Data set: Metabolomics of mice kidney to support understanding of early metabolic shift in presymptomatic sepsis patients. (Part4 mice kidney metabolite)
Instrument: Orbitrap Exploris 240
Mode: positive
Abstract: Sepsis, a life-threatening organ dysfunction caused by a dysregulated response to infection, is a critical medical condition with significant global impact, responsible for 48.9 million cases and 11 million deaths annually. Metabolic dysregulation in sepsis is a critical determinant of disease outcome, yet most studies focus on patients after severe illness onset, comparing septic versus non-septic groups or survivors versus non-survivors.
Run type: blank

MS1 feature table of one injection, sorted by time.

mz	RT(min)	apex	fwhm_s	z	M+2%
168.066	5.92	2.4e4	27	-	-
139.965	5.92	2.4e4	35	-	-
258.170	5.93	2.0e5	4	-	-
142.086	5.93	4.9e4	78	-	-
97.040	5.93	2.6e4	78	-	-
159.102	5.94	3.4e5	4	-	-
95.060	5.94	9.0e4	6	-	-
71.049	5.94	7.0e4	5	-	-
281.912	5.94	4.8e4	92	-	-
199.094	5.94	3.8e4	4	-	-
194.139	5.94	3.5e4	3	-	-
370.295	5.94	2.5e4	64	-	-
344.228	5.97	3.4e5	3	-	-
499.828	5.97	2.6e4	29	-	-
199.108	5.98	5.2e4	4	-	-
464.723	5.98	4.6e4	93	-	-
183.149	5.99	1.5e5	3	-	-
165.112	5.99	1.4e5	4	-	-
103.075	5.99	6.4e4	5	-	-
171.169	5.99	3.3e4	65	-	-
256.176	6.00	4.1e5	4	-	-
133.086	6.00	3.4e5	4	-	-
177.112	6.00	1.1e5	4	-	-
261.131	6.00	1.0e5	4	-	-
197.128	6.00	2.6e4	16	-	-
186.112	6.01	7.0e4	5	-	-
266.175	6.01	2.7e4	4	-	-
336.803	6.01	2.7e4	42	-	-
195.113	6.02	4.8e4	3	-	-
294.920	6.02	3.1e4	76	-	-
269.197	6.04	5.8e4	3	-	-
164.093	6.04	3.3e4	4	-	-
313.186	6.05	3.6e5	5	1	-
208.133	6.05	1.3e5	7	-	-
330.212	6.06	1.5e5	5	-	-
347.145	6.07	1.3e5	3	-	-
168.138	6.07	6.0e4	12	-	-
171.115	6.08	6.4e4	3	-	-
328.160	6.09	1.2e5	3	-	-
388.254	6.11	2.7e5	3	-	-
